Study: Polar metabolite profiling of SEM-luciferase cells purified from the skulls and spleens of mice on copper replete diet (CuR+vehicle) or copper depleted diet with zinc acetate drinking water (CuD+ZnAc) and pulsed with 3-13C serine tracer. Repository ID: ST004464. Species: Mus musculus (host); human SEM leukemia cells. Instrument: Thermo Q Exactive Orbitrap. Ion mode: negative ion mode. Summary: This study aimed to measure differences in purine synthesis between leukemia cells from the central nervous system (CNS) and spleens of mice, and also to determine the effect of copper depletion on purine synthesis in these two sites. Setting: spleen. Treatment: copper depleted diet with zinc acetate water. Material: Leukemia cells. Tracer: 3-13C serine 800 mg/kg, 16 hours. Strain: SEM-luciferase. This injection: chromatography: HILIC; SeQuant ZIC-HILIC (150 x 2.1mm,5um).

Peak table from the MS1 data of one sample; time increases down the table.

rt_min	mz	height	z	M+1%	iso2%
12.41	125.025	1.7e6	-	-	-
12.41	516.966	2.0e5	-	-	-
12.41	198.064	1.3e5	-	-	-
12.41	160.026	1.1e5	-	-	-
12.41	155.035	1.0e5	-	-	-
12.41	166.044	1.0e5	-	-	-
12.41	423.079	8.1e4	-	-	-
12.43	383.048	4.4e5	-	-	-
12.43	200.009	2.2e5	-	-	-
12.43	125.900	1.8e5	-	-	-
12.43	205.036	1.2e5	-	-	-
12.43	162.020	1.1e5	-	-	-
12.43	428.934	1.1e5	-	-	-
12.43	136.004	9.8e4	-	-	-
12.43	170.119	9.7e4	-	-	-
12.43	341.197	9.1e4	-	-	-
12.43	198.022	8.1e4	-	-	-
12.45	218.020	1.9e5	-	-	-
12.45	243.052	1.2e5	-	-	-
12.45	213.041	1.2e5	-	-	-
12.45	223.025	1.1e5	-	-	-
12.46	185.010	2.0e5	-	-	-
12.46	175.032	1.7e5	-	-	-
12.46	140.012	1.6e5	-	-	-
12.46	81.046	1.4e5	-	-	-
12.46	185.082	1.0e5	-	-	-
12.46	295.068	8.0e4	-	-	-
12.46	131.072	6.6e4	-	-	-
12.48	175.033	2.9e5	-	-	-
12.48	249.026	1.7e5	-	-	-
12.48	203.020	1.6e5	-	-	-
12.48	225.041	1.5e5	-	-	-
12.48	158.010	1.3e5	-	-	-
12.48	142.051	1.2e5	-	-	-
12.48	163.040	1.1e5	-	-	-
12.48	142.015	1.1e5	-	-	-
12.48	409.100	1.0e5	-	-	-
12.48	288.950	1.0e5	-	-	-
12.48	407.084	9.0e4	-	-	-
12.48	243.180	7.7e4	-	-	-
12.48	322.981	7.4e4	-	-	-
12.48	271.228	7.2e4	-	-	-
12.50	138.965	2.1e5	-	-	-
12.50	142.027	2.0e5	-	-	-
12.50	168.031	1.6e5	-	-	-
12.50	313.166	1.6e5	-	-	-
12.50	565.100	1.5e5	-	-	-
12.50	109.030	1.2e5	-	-	-
12.50	297.084	9.3e4	-	-	-
12.50	384.052	8.1e4	-	-	-
12.50	182.994	7.4e4	-	-	-
12.52	341.074	4.2e5	-	-	-
12.52	261.026	4.1e5	-	-	-
12.52	216.910	2.0e5	-	-	-
12.52	125.900	1.7e5	-	-	-
12.52	116.987	1.3e5	-	-	-
12.52	236.933	1.1e5	-	-	-
12.52	173.119	8.8e4	-	-	-
12.52	207.024	8.6e4	-	-	-
12.52	197.046	8.5e4	-	-	-
12.54	112.988	1.0e6	-	-	-
12.54	169.015	7.6e5	-	-	-
12.54	315.996	5.1e5	-	-	-
12.54	97.030	2.7e5	-	-	-
12.54	115.999	2.1e5	-	-	-
12.54	158.994	1.7e5	-	-	-
12.54	356.027	1.4e5	-	-	-
12.54	215.057	1.2e5	-	-	-
12.54	206.164	1.0e5	-	-	-
12.56	197.997	5.4e5	-	-	-
12.56	126.028	1.3e5	-	-	-
12.56	116.007	1.2e5	-	-	-
12.56	144.976	8.7e4	-	-	-
12.56	398.019	7.7e4	-	-	-
12.58	96.960	2.7e6	-	-	-
12.58	392.048	1.1e6	-	-	-
12.58	293.016	8.1e5	-	-	-
12.58	351.058	5.0e5	-	-	-
12.58	175.019	4.6e5	-	-	-
12.58	175.017	4.6e5	-	-	-
12.58	382.024	3.9e5	-	-	-
12.58	426.059	2.1e5	-	-	-
12.58	375.039	1.7e5	-	-	-
12.58	278.999	1.6e5	-	-	-
12.58	174.963	1.5e5	-	-	-
12.58	154.051	1.4e5	-	-	-
12.58	394.993	1.4e5	-	-	-
12.58	150.020	1.1e5	-	-	-
12.58	175.087	1.1e5	-	-	-
12.58	198.014	1.1e5	-	-	-
12.58	165.031	9.1e4	-	-	-
12.58	467.050	7.7e4	-	-	-
12.58	183.007	7.7e4	-	-	-
12.58	178.958	7.5e4	-	-	-
12.60	427.055	7.5e5	1	15	-
12.60	123.057	8.3e4	-	-	-
12.62	173.029	2.3e5	-	-	-
12.62	390.033	1.4e5	-	-	-
12.62	241.218	1.4e5	-	-	-
12.62	256.956	1.3e5	-	-	-
